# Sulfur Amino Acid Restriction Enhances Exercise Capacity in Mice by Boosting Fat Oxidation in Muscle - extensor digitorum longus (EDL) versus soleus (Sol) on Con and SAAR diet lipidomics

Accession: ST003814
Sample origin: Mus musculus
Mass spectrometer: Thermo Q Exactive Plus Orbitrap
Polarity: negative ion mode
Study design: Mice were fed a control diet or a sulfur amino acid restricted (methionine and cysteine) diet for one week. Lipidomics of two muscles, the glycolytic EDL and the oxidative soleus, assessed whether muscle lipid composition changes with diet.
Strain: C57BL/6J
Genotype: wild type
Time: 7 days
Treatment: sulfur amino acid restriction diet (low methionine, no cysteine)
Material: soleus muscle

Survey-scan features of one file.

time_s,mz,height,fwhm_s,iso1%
1095,474.286,1.4e5,159,-
1097,839.620,1.1e6,205,-
1097,765.610,4.9e5,70,18
1097,936.751,4.4e5,13,63
1097,953.745,4.4e5,20,46
1097,960.796,2.5e5,18,-
1097,723.480,1.4e5,32,106
1097,819.650,1.4e5,152,-
1098,823.624,4.2e5,88,-
1098,778.594,4.2e5,60,76
1098,979.762,2.0e5,22,55
1098,659.671,1.6e5,11,-
1098,669.633,1.5e5,27,-
1098,993.790,1.3e5,103,62
1099,662.913,1.6e5,98,-
1099,321.211,1.5e5,135,-
1099,769.351,1.4e5,77,-
1101,826.425,5.3e5,11,38
1101,959.792,4.6e5,21,-
1101,625.449,3.3e5,18,48
1101,950.434,2.7e5,10,-
1101,906.704,2.3e5,24,-
1104,976.790,6.4e5,15,41
1104,905.701,2.3e5,25,-
1106,915.912,2.8e5,11,57
1106,932.720,2.4e5,27,-
1106,683.597,2.2e5,67,-
1106,760.280,1.4e5,17,-
1108,681.678,3.1e5,21,-
1108,796.740,2.3e5,17,58
1108,752.717,2.2e5,10,-
1108,834.757,1.7e5,14,54
1109,667.662,2.0e5,21,-
1109,699.645,1.4e5,22,-
1111,590.286,2.4e5,8,-
1111,860.772,1.8e5,15,74
1111,989.921,1.4e5,8,-
1111,708.674,1.4e5,74,-
1112,764.715,1.8e5,8,-
1112,682.680,1.4e5,24,-
1115,935.792,5.9e5,10,54
1115,911.748,3.8e5,11,69
1115,907.762,2.7e5,10,-
1115,700.618,1.7e5,14,-
1115,884.720,1.5e5,7,-
1115,958.736,1.3e5,17,76
1116,661.687,6.8e5,36,50
1116,633.656,5.6e5,40,-
1116,377.086,2.7e5,21,-
1116,938.766,2.7e5,11,55
1116,836.774,1.6e5,17,58
1116,788.523,1.4e5,106,-
1116,635.563,1.3e5,11,-
1118,639.465,8.0e5,14,49
1118,829.591,3.3e5,7,60
1118,961.807,2.7e5,14,69
1119,762.510,2.3e5,7,-
1120,885.901,4.7e5,10,72
1120,647.672,3.7e5,29,48
1120,766.731,3.2e5,11,58
1120,634.660,2.9e5,40,-
1120,810.757,2.8e5,13,63
1120,888.542,2.5e5,11,52
1125,725.565,8.9e5,11,55
1126,507.515,9.3e5,15,40
1126,699.606,4.7e5,18,-
1126,737.704,1.4e5,29,-
1126,701.718,1.3e5,22,-
1127,957.959,1.7e5,15,-
1127,533.530,1.6e5,14,-
1127,760.294,1.5e5,11,-
1127,978.465,1.4e5,8,69
1127,774.639,1.4e5,96,-
1129,881.475,1.1e6,11,42
1129,312.172,6.6e5,138,-
1129,854.457,3.9e5,11,40
1129,795.592,1.7e5,29,-
1130,469.284,1.4e5,82,-
1132,997.764,2.6e5,24,-
1132,862.788,2.5e5,11,45
1132,739.520,2.2e5,10,-
1132,740.524,1.7e5,7,-
1132,733.566,1.4e5,91,-
1133,326.188,6.7e5,120,-
1133,298.157,3.1e5,137,-
1133,490.302,2.4e5,67,-
1133,824.773,1.7e5,11,-
1133,780.748,1.6e5,25,-
1134,653.481,6.7e5,20,49
1134,410.162,1.5e5,39,-
1136,748.614,4.3e5,71,-
1136,833.643,3.6e5,10,50
1136,396.146,1.6e5,39,-
1136,697.664,1.3e5,32,-
1137,535.546,5.9e5,26,43
1137,723.724,2.7e5,31,50
1137,709.709,2.3e5,28,50
1139,468.282,3.4e5,71,-
1139,843.708,1.6e5,18,-
1139,659.550,1.6e5,43,-
1139,686.570,1.5e5,74,-
1140,411.158,9.9e5,71,25
1140,453.205,2.4e5,49,-
1140,455.166,1.5e5,79,-
1140,864.805,1.4e5,15,-
1141,726.638,6.9e5,74,-
1141,927.947,2.3e5,17,70
1141,933.676,1.9e5,11,63
1143,859.658,8.9e5,10,71
1143,869.725,2.1e5,18,69
1143,838.788,1.4e5,8,-
1144,675.704,4.8e5,39,52
1144,883.660,4.0e5,17,50
1144,501.206,2.3e5,42,-
1144,794.762,2.2e5,8,-
1144,337.311,1.3e5,226,-
1145,693.532,8.5e5,8,51
1145,692.560,2.2e5,59,-
1145,809.644,2.1e5,7,-
1145,731.611,1.6e5,40,-
1145,916.574,1.5e5,8,-
1145,441.265,1.5e5,78,-
1145,741.692,1.4e5,33,-
1145,933.774,1.4e5,7,68
1147,598.517,2.2e5,33,-
1148,667.496,5.1e5,14,41
1150,721.586,1.0e6,57,45
1150,909.675,9.3e5,15,64
1150,689.719,2.8e5,26,55
1150,959.691,2.4e5,8,75
1150,895.741,1.3e5,11,73
1150,983.691,1.3e5,6,-
1151,549.562,9.7e5,26,42
1151,835.660,8.8e5,8,55
1151,691.556,5.0e5,46,-
1152,700.623,3.1e5,35,-
1152,804.367,2.6e5,17,48
1152,626.549,1.7e5,39,46
1152,702.619,1.4e5,52,-
1154,909.507,5.3e5,11,47
1154,703.735,5.2e5,33,53
1154,845.725,4.1e5,15,70
1154,717.750,4.0e5,33,58
1154,751.756,1.5e5,25,60
1155,935.736,3.0e5,14,63
1157,935.690,8.1e5,11,69
1157,871.740,6.1e5,15,60
1157,765.771,2.1e5,31,46
1157,959.735,1.6e5,10,76
1158,699.620,7.0e5,38,-
1158,885.720,2.3e5,10,68
1158,671.587,1.3e5,32,-
1159,719.617,1.7e5,45,-
1161,897.756,1.9e5,13,73
1161,693.554,1.5e5,86,-
1162,984.880,1.4e5,63,-
1164,961.706,4.5e5,8,78
1164,989.802,2.1e5,13,54
1164,985.751,1.8e5,8,68
1165,911.735,7.4e5,11,67
1165,563.578,3.4e5,14,45
1165,423.260,1.6e5,35,-
1166,215.129,4.0e5,96,-
1168,395.228,1.3e5,82,-
1169,837.675,1.9e5,8,59
1171,940.724,3.5e5,13,71
1171,283.192,2.3e5,91,-
1171,731.766,1.6e5,28,59
1171,861.720,1.5e5,6,-
1171,451.256,1.4e5,66,-
1175,745.781,3.4e5,35,62
1175,873.756,3.0e5,14,53
1175,257.176,2.4e5,105,-
1176,242.176,1.2e6,81,15
1176,863.691,8.6e5,8,56
1176,887.735,6.7e5,8,60
1176,215.093,4.6e5,123,-
1176,577.593,4.0e5,33,44
1176,961.751,3.9e5,13,69
1176,759.796,2.3e5,34,51
1176,509.314,1.6e5,75,-
1179,733.628,1.1e6,10,49
1179,934.565,4.3e5,11,51
1180,987.766,3.1e5,8,84
1180,373.187,3.0e5,74,-
1180,963.721,2.4e5,11,75
1182,487.255,1.4e5,67,-
1183,257.103,2.2e5,127,-
1185,213.150,3.5e5,81,-
1186,228.161,1.8e5,80,-
1186,445.208,1.5e5,75,-
1186,407.193,1.4e5,73,-
1186,253.145,1.4e5,102,-
1186,393.268,1.4e5,63,-
1186,421.299,1.3e5,64,-
1187,347.171,2.3e5,68,-
1187,489.270,2.1e5,64,-
1189,445.244,1.9e5,70,-
1189,477.234,1.3e5,71,-
1190,365.267,6.5e5,88,-
1190,431.229,3.0e5,68,-
1190,507.281,1.6e5,66,-
1192,942.739,3.5e5,14,60
1192,591.609,1.5e5,24,-
1192,491.287,1.5e5,66,-
1192,519.279,1.4e5,70,-
1192,489.234,1.4e5,78,-
1192,503.286,1.3e5,60,-
1193,207.031,1.7e5,77,-
1193,317.197,1.4e5,68,-
1194,865.706,4.9e5,8,53
1194,963.766,3.3e5,10,66
1194,939.721,2.6e5,10,-
1194,389.182,2.2e5,70,-
1194,217.108,2.2e5,78,-
1194,477.270,1.7e5,63,-
1196,889.750,5.6e5,10,70
1196,387.203,2.9e5,71,-
1196,966.741,1.4e5,11,-
1197,337.236,9.4e5,80,20
1197,241.108,4.2e5,74,-
1197,345.156,3.2e5,70,-
1197,989.781,1.9e5,11,89
1197,459.261,1.4e5,68,-
1198,233.155,8.0e5,74,16
1198,209.067,2.5e5,60,-
1198,391.198,2.4e5,49,-
1198,447.224,2.3e5,63,-
1198,405.213,2.3e5,63,-
1198,331.176,2.3e5,70,-
1198,415.234,2.1e5,67,-
1198,433.208,2.1e5,46,-
1198,461.313,1.9e5,67,-
1198,223.134,1.8e5,88,-
1198,476.338,1.7e5,40,-
1198,421.209,1.5e5,63,-
1198,463.256,1.5e5,68,-
1198,491.250,1.5e5,47,-
1198,235.134,1.5e5,68,-
1198,465.235,1.4e5,67,-
1198,419.193,1.4e5,66,-
1198,447.260,1.3e5,61,-
1200,891.722,8.7e5,11,76
1200,748.987,3.2e5,42,52
1200,253.093,2.1e5,63,-
1200,389.218,2.1e5,67,-
1200,250.145,2.0e5,63,-
1200,449.240,2.0e5,66,-
1200,699.603,1.8e5,35,-
1200,493.266,1.5e5,67,-
1200,401.218,1.3e5,82,-
1201,431.337,7.8e5,63,28
1201,317.161,4.3e5,64,-
1201,488.331,2.6e5,49,-
1201,507.354,1.5e5,63,-
1201,747.988,1.4e5,68,-
1203,341.109,4.7e5,70,-
1203,329.161,3.9e5,73,-
1203,357.192,2.8e5,71,-
1203,403.198,2.5e5,74,-
1203,275.150,2.1e5,64,-
1203,461.240,2.1e5,66,-
1203,405.286,2.0e5,40,-
1203,375.202,2.0e5,68,-
1203,475.255,1.9e5,61,-
1203,419.229,1.6e5,63,-
1203,371.208,1.5e5,77,-
1203,241.083,1.4e5,59,-
1203,459.224,1.4e5,74,-
1204,249.150,5.6e5,77,-
1204,437.208,2.6e5,61,-
1204,255.197,2.1e5,82,-
1204,962.596,2.0e5,13,51
1204,433.245,1.9e5,68,-
1204,429.213,1.6e5,73,-
1204,387.167,1.4e5,109,-
1204,235.974,1.4e5,60,-
1205,761.660,1.1e6,8,60
1205,430.341,2.2e5,64,-
1207,605.624,2.1e5,28,59
1207,505.266,1.7e5,64,-
1208,787.828,2.0e5,47,-
1211,944.756,6.5e5,10,65
1214,943.751,4.4e5,10,-
1214,967.798,2.9e5,10,63
1214,214.145,1.7e5,78,-
1214,905.737,1.3e5,6,-
1215,867.722,4.3e5,7,67
1215,479.251,1.4e5,75,-
1217,201.113,4.7e5,100,-
1217,285.207,4.0e5,126,-
1217,891.766,3.6e5,8,61
1218,619.641,1.5e5,22,-
1218,363.252,1.4e5,87,-
1218,431.193,1.3e5,81,-
1219,893.737,1.1e6,13,62
1219,451.290,1.8e5,73,-
1221,917.782,8.8e5,11,68
1222,449.293,2.1e5,71,-
1222,421.187,1.3e5,75,-
1224,725.642,1.4e5,66,-
1226,943.798,1.1e6,11,76
1226,243.160,3.8e5,110,-
1231,969.814,2.7e5,8,53
1231,801.843,1.8e5,42,61
1232,700.621,2.1e5,20,-
1233,789.691,3.3e5,8,67
1235,633.656,5.4e5,14,46
1235,907.753,1.8e5,10,79
1235,990.628,1.7e5,14,70
1236,972.788,5.4e5,13,63
1239,971.783,2.5e5,11,-
1240,671.562,2.4e5,8,54
1242,933.768,3.6e5,11,85
1245,895.753,8.8e5,8,65
1249,945.813,1.5e5,6,-
1251,647.672,3.4e5,15,-
1253,948.788,1.1e6,13,-
